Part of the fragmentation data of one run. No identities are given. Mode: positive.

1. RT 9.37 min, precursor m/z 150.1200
115.050,5.0 120.077,7.4 122.059,11.2 134.090,63.6 135.096,100.0 136.096,32.9 138.014,4.3 150.122,82.2

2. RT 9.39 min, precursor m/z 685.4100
147.105,2.8 269.986,1.9 340.310,0.6 497.259,1.7 552.322,0.8 609.395,0.7 681.931,0.7 682.080,0.9
682.452,0.8 682.904,1.5 683.407,1.9 685.409,100.0

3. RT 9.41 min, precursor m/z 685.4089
325.068,2.2 327.025,2.0 412.152,1.3 438.828,2.7 609.347,1.4 681.814,0.9 682.350,1.7 682.830,1.8
683.509,1.3 683.746,1.3 685.406,100.0

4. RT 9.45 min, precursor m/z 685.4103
325.057,4.3 327.048,4.5 381.131,4.3 609.363,3.0 611.742,3.6 682.913,3.9 683.046,2.3 683.396,2.9
685.409,100.0

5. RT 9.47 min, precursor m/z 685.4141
51.960,5.0 267.738,1.8 363.154,4.1 683.496,4.8 685.409,100.0

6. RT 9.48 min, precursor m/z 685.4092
496.265,5.2 608.357,8.7 685.406,100.0

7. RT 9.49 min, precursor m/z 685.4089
683.380,3.3 685.409,100.0

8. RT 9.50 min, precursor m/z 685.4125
403.271,10.2 489.373,3.1 553.297,7.2 685.412,100.0

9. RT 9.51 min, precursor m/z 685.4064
496.222,4.9 682.730,4.3 685.407,100.0

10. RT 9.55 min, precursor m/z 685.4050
94.044,1.3 609.316,3.4 681.781,1.5 682.147,2.1 683.496,4.7 685.405,100.0

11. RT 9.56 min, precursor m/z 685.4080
203.996,7.0 425.116,3.9 497.259,3.1 530.358,6.7 552.278,3.9 554.317,5.7 608.435,4.6 660.593,3.1
682.613,3.4 683.013,2.1 683.513,4.1 685.411,100.0

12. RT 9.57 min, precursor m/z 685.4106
147.100,4.9 332.105,2.2 441.195,5.1 672.856,4.0 682.497,1.8 683.130,2.7 683.663,2.9 685.413,100.0

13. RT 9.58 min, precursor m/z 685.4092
148.107,4.4 475.179,3.2 553.342,4.2 681.348,2.0 683.503,7.2 683.846,1.6 685.410,100.0

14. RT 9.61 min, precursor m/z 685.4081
119.077,4.5 150.115,2.0 318.960,3.6 439.162,2.5 496.265,2.6 660.118,3.1 665.435,3.9 682.430,1.6
683.389,2.6 683.515,3.3 685.413,100.0

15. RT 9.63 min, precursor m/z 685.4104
269.986,1.7 273.116,2.5 496.279,1.5 543.400,2.2 552.322,4.3 608.388,2.9 615.800,1.0 624.866,1.9
681.781,1.2 682.868,1.5 685.409,100.0

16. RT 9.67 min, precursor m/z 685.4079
150.123,2.6 177.104,3.0 308.113,2.9 399.173,2.0 493.202,1.9 496.293,2.0 529.962,2.6 552.307,3.0
610.386,2.8 650.881,3.5 679.021,1.5 681.731,1.5 683.546,1.4 685.409,100.0

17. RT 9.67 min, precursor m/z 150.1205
93.015,4.9 109.138,12.3 120.095,16.6 121.082,18.4 134.086,44.8 135.099,100.0 136.103,24.5 150.123,41.7

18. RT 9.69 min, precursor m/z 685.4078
262.094,3.0 497.273,2.2 498.255,1.2 608.372,1.4 681.415,2.4 681.714,0.9 682.413,3.1 682.763,0.8
683.496,1.0 683.729,1.3 685.406,100.0

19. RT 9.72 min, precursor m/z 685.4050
201.934,5.3 441.195,8.7 682.080,2.3 685.412,100.0

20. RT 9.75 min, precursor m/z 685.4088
496.265,5.1 600.677,10.4 612.246,6.3 641.483,3.3 683.080,2.4 685.410,100.0

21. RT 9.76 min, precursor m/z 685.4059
664.416,4.2 685.413,100.0

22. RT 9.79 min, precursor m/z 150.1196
120.074,29.4 121.089,4.1 134.090,38.1 135.099,100.0 136.097,5.7 150.120,39.1

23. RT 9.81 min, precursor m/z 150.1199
108.062,4.7 118.064,4.7 120.077,16.4 121.079,8.0 134.092,26.9 135.097,100.0 136.097,8.0 150.122,48.7

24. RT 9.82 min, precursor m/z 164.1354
121.082,12.5 134.090,79.5 135.091,13.8 136.118,10.9 139.892,14.2 148.107,15.9 149.113,67.8 162.123,13.4
164.133,100.0

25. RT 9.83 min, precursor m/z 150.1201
93.064,5.2 107.066,5.2 119.063,4.7 120.075,13.9 121.081,6.9 134.090,50.3 135.098,100.0 136.101,9.2
150.120,42.3

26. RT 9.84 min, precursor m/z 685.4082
150.123,2.4 318.926,2.9 339.241,1.2 383.124,2.1 432.071,1.3 446.433,1.7 489.021,1.6 552.330,1.4
575.451,2.3 595.455,3.9 609.347,1.5 647.445,2.2 648.395,1.9 685.408,100.0

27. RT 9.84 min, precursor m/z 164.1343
91.052,5.5 106.057,5.3 107.057,4.0 115.009,5.0 120.076,10.1 122.080,5.5 134.088,100.0 135.101,11.8
136.100,8.8 148.103,18.9 149.115,40.0 150.115,13.6 153.074,7.1 164.133,51.4

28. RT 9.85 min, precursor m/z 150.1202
120.075,24.8 121.083,4.8 134.089,48.3 135.098,100.0 136.100,9.0 150.120,46.6

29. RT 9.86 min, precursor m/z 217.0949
131.971,17.1 148.953,20.1 159.086,12.2 173.101,34.2 174.080,17.7 175.108,6.7 186.124,17.1 188.138,11.0
200.118,11.6 202.161,12.2 217.096,100.0

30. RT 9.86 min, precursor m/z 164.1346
120.075,16.3 134.090,90.3 135.097,34.1 136.095,3.8 148.104,19.7 149.114,59.3 150.116,4.5 164.134,100.0

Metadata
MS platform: microTOF LC
Run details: run type: blank; method: microTOF LC
Title: Freshwater Cyanobacteria Crudes and Fractions University of Hawaii at Manoa
MassIVE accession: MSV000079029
